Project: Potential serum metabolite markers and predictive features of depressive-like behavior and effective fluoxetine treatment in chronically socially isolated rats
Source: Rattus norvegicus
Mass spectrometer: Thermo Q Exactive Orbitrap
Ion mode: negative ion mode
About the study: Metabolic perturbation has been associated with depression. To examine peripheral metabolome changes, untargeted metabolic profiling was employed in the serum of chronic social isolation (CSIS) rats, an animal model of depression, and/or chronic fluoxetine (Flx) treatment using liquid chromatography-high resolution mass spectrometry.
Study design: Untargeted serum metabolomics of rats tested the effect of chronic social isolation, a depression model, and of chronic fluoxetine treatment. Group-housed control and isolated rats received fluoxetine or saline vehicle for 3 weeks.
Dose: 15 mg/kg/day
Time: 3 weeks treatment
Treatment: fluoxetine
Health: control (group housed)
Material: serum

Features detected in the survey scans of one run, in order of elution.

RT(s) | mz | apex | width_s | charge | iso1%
518 | 200.039 | 5.1e4 | 10 | - | -
518 | 382.101 | 4.6e4 | 20 | - | -
518 | 191.057 | 4.0e4 | 23 | - | -
518 | 240.979 | 3.9e4 | 30 | - | -
518 | 187.943 | 3.8e4 | 30 | - | -
518 | 172.026 | 3.8e4 | 30 | - | -
518 | 117.930 | 3.4e4 | 29 | - | -
518 | 150.032 | 2.6e4 | 26 | - | -
518 | 344.954 | 1.8e4 | 16 | - | -
521 | 86.000 | 2.0e5 | 33 | - | -
521 | 263.063 | 1.3e5 | 13 | - | -
521 | 278.107 | 7.5e4 | 13 | - | -
521 | 89.020 | 7.0e4 | 26 | - | -
521 | 96.010 | 6.6e4 | 39 | - | -
521 | 171.948 | 5.1e4 | 36 | - | -
521 | 103.005 | 4.6e4 | 20 | - | -
521 | 93.010 | 3.9e4 | 49 | - | -
521 | 144.068 | 3.4e4 | 49 | - | -
521 | 232.932 | 3.3e4 | 26 | - | -
521 | 144.925 | 3.2e4 | 43 | - | -
521 | 180.880 | 2.7e4 | 33 | - | -
521 | 89.043 | 2.1e4 | 33 | - | -
521 | 89.007 | 2.1e4 | 60 | - | -
521 | 189.077 | 2.1e4 | 19 | - | -
521 | 178.978 | 1.9e4 | 36 | - | -
524 | 851.628 | 1.3e5 | 13 | - | -
524 | 315.072 | 1.1e5 | 16 | - | -
524 | 133.052 | 1.1e5 | 83 | - | -
524 | 356.099 | 9.9e4 | 13 | - | -
524 | 89.001 | 5.6e4 | 20 | - | -
524 | 138.032 | 4.3e4 | 59 | - | -
524 | 94.973 | 2.6e4 | 112 | - | -
524 | 175.062 | 2.6e4 | 43 | - | -
528 | 855.660 | 5.0e5 | 13 | 1 | 50
528 | 231.932 | 2.5e5 | 33 | - | -
528 | 220.083 | 1.9e5 | 23 | - | -
528 | 134.866 | 1.5e5 | 10 | - | -
528 | 267.072 | 9.9e4 | 17 | - | -
528 | 161.010 | 9.2e4 | 59 | - | -
528 | 121.031 | 8.3e4 | 46 | - | -
528 | 227.141 | 5.3e4 | 20 | - | -
528 | 112.017 | 3.7e4 | 39 | - | -
531 | 71.014 | 5.0e5 | 13 | - | -
531 | 190.929 | 2.7e5 | 20 | - | -
531 | 829.645 | 2.4e5 | 13 | 1 | 45
531 | 137.106 | 1.9e5 | 13 | - | -
531 | 223.040 | 1.3e5 | 10 | - | -
531 | 140.987 | 6.4e4 | 20 | - | -
531 | 338.090 | 3.4e4 | 20 | - | -
531 | 69.009 | 1.3e4 | 20 | - | -
535 | 103.041 | 6.5e5 | 91 | 1 | 6
535 | 775.597 | 3.2e5 | 13 | - | -
535 | 773.582 | 1.8e5 | 13 | 1 | 46
535 | 831.659 | 1.2e5 | 20 | - | -
535 | 803.629 | 7.4e4 | 13 | - | -
538 | 733.550 | 3.3e5 | 13 | - | -
538 | 117.056 | 3.1e5 | 10 | - | -
538 | 687.538 | 2.2e5 | 13 | - | -
538 | 381.188 | 2.0e5 | 10 | - | -
538 | 143.071 | 1.5e5 | 20 | - | -
538 | 293.176 | 1.4e5 | 46 | - | -
538 | 166.015 | 6.1e4 | 39 | - | -
538 | 382.118 | 4.6e4 | 10 | - | -
538 | 164.040 | 3.9e4 | 13 | - | -
538 | 151.041 | 3.8e4 | 39 | - | -
538 | 98.026 | 2.7e4 | 49 | - | -
538 | 100.005 | 2.6e4 | 20 | - | -
538 | 309.119 | 2.4e4 | 33 | - | -
541 | 300.039 | 5.0e5 | 10 | - | -
541 | 378.241 | 4.9e5 | 13 | - | -
541 | 71.014 | 4.0e5 | 26 | - | -
541 | 231.135 | 2.3e5 | 16 | - | -
541 | 180.034 | 1.8e5 | 13 | - | -
541 | 340.960 | 9.5e4 | 10 | - | -
541 | 342.957 | 8.6e4 | 10 | - | -
541 | 162.983 | 5.1e4 | 59 | - | -
541 | 159.067 | 4.4e4 | 96 | - | -
541 | 100.935 | 3.9e4 | 59 | - | -
541 | 846.680 | 2.6e4 | 16 | - | -
544 | 616.363 | 6.1e5 | 13 | - | -
544 | 748.426 | 2.6e5 | 16 | 1 | 29
544 | 198.024 | 8.0e4 | 56 | - | -
544 | 149.025 | 2.6e4 | 56 | - | -
544 | 173.083 | 2.5e4 | 26 | - | -
548 | 506.325 | 4.9e5 | 16 | - | -
548 | 612.388 | 4.6e5 | 13 | - | -
548 | 632.357 | 4.0e5 | 10 | - | -
548 | 266.088 | 2.6e5 | 10 | - | -
548 | 610.372 | 1.4e5 | 13 | - | -
548 | 62.928 | 1.1e5 | 16 | - | -
548 | 265.119 | 9.1e4 | 16 | - | -
548 | 148.034 | 7.4e4 | 36 | - | -
548 | 146.047 | 3.4e4 | 39 | - | -
551 | 608.357 | 3.7e5 | 13 | 1 | 24
551 | 256.059 | 3.3e5 | 13 | - | -
551 | 552.331 | 1.7e5 | 13 | - | -
551 | 494.326 | 1.4e5 | 13 | - | -
551 | 141.086 | 9.7e4 | 13 | - | -
551 | 279.233 | 8.7e4 | 13 | - | -
551 | 205.072 | 3.5e4 | 39 | - | -
551 | 185.119 | 3.0e4 | 30 | - | -
554 | 584.357 | 6.2e5 | 16 | - | -
554 | 60.038 | 4.5e5 | 13 | - | -
554 | 154.059 | 3.8e5 | 13 | - | -
554 | 720.394 | 2.9e5 | 13 | 1 | 36
554 | 226.019 | 2.9e5 | 13 | - | -
554 | 135.086 | 2.3e5 | 10 | - | -
554 | 562.316 | 1.5e5 | 13 | - | -
554 | 126.032 | 2.4e4 | 39 | - | -
557 | 544.317 | 3.4e5 | 16 | 1 | 25
557 | 231.932 | 2.8e5 | 16 | - | -
557 | 255.233 | 2.7e5 | 20 | 1 | 21
557 | 478.294 | 1.5e5 | 13 | - | -
557 | 89.029 | 9.6e4 | 26 | - | -
557 | 132.031 | 8.9e4 | 13 | - | -
557 | 172.993 | 6.8e4 | 16 | - | -
557 | 89.035 | 4.0e4 | 59 | - | -
557 | 582.338 | 3.7e4 | 16 | - | -
561 | 173.010 | 6.2e5 | 16 | - | -
561 | 578.302 | 5.1e5 | 26 | 1 | 37
561 | 127.872 | 4.9e5 | 10 | - | -
561 | 552.366 | 4.8e5 | 10 | - | -
561 | 205.840 | 4.2e5 | 10 | - | -
561 | 207.837 | 3.6e5 | 10 | - | -
561 | 594.296 | 3.2e5 | 13 | - | -
561 | 203.800 | 2.9e5 | 13 | - | -
561 | 213.890 | 2.7e5 | 10 | - | -
561 | 136.864 | 2.2e5 | 58 | - | -
561 | 175.037 | 1.5e5 | 13 | - | -
561 | 187.110 | 1.5e5 | 10 | - | -
561 | 734.366 | 1.3e5 | 13 | - | -
561 | 738.397 | 7.1e4 | 20 | - | -
561 | 111.010 | 6.9e4 | 16 | - | -
561 | 376.226 | 5.8e4 | 23 | - | -
561 | 167.838 | 4.3e4 | 13 | - | -
564 | 355.067 | 2.2e5 | 13 | - | -
564 | 380.257 | 1.9e5 | 29 | - | -
564 | 66.010 | 7.1e4 | 23 | - | -
564 | 91.032 | 4.9e4 | 62 | - | -
567 | 142.974 | 6.1e5 | 16 | - | -
567 | 134.866 | 5.0e5 | 77 | - | -
567 | 570.297 | 3.2e5 | 13 | - | -
567 | 313.056 | 2.7e5 | 13 | - | -
567 | 86.000 | 2.1e5 | 36 | - | -
567 | 247.040 | 1.2e5 | 13 | - | -
574 | 152.987 | 4.4e5 | 16 | - | -
574 | 285.061 | 4.4e5 | 16 | - | -
574 | 323.036 | 3.9e5 | 19 | - | -
574 | 214.997 | 3.7e5 | 19 | - | -
574 | 215.067 | 3.5e5 | 19 | - | -
574 | 292.140 | 3.3e5 | 29 | - | -
574 | 215.011 | 2.5e5 | 19 | - | -
574 | 376.039 | 2.2e5 | 26 | - | -
574 | 217.065 | 1.9e5 | 19 | - | -
574 | 535.049 | 1.6e5 | 19 | - | -
574 | 328.117 | 1.6e5 | 29 | - | -
574 | 89.047 | 1.2e5 | 29 | - | -
574 | 96.923 | 1.1e5 | 36 | - | -
574 | 539.042 | 1.0e5 | 22 | - | -
574 | 73.971 | 9.3e4 | 39 | - | -
574 | 89.034 | 6.7e4 | 72 | - | -
574 | 90.020 | 6.2e4 | 91 | - | -
577 | 130.089 | 4.8e5 | 29 | - | -
577 | 94.926 | 4.4e5 | 45 | - | -
577 | 217.016 | 4.1e5 | 16 | - | -
577 | 341.894 | 3.0e5 | 26 | - | -
577 | 305.918 | 2.8e5 | 22 | - | -
577 | 321.039 | 2.4e5 | 19 | - | -
577 | 217.115 | 2.2e5 | 16 | - | -
577 | 91.975 | 1.4e5 | 23 | - | -
580 | 80.975 | 6.4e5 | 22 | - | -
580 | 214.951 | 6.2e5 | 19 | - | -
580 | 497.076 | 5.7e5 | 19 | 1 | 30
580 | 165.041 | 4.5e5 | 16 | - | -
580 | 248.034 | 4.4e5 | 16 | - | -
580 | 85.030 | 4.1e5 | 16 | - | -
580 | 291.066 | 3.5e5 | 13 | - | -
580 | 717.110 | 2.7e5 | 13 | - | -
580 | 374.042 | 2.6e5 | 16 | - | -
580 | 215.007 | 2.2e5 | 16 | - | -
580 | 215.062 | 2.1e5 | 19 | - | -
580 | 537.047 | 2.1e5 | 19 | - | -
580 | 268.036 | 2.1e5 | 29 | - | -
580 | 125.026 | 2.0e5 | 16 | - | -
580 | 216.944 | 2.0e5 | 19 | - | -
580 | 482.046 | 1.8e5 | 26 | - | -
580 | 378.037 | 1.5e5 | 19 | - | -
580 | 155.013 | 1.2e5 | 45 | - | -
583 | 246.992 | 5.7e5 | 13 | - | -
583 | 223.046 | 4.1e5 | 23 | - | -
583 | 484.042 | 1.8e5 | 26 | - | -
583 | 202.109 | 1.2e5 | 23 | - | -
583 | 367.106 | 1.2e5 | 19 | - | -
583 | 135.896 | 1.1e5 | 39 | - | -
586 | 255.822 | 6.4e5 | 19 | - | -
586 | 257.819 | 6.0e5 | 19 | - | -
586 | 194.077 | 4.9e5 | 13 | - | -
586 | 515.992 | 3.9e5 | 19 | - | -
586 | 407.989 | 2.7e5 | 19 | - | -
586 | 259.816 | 2.4e5 | 16 | - | -
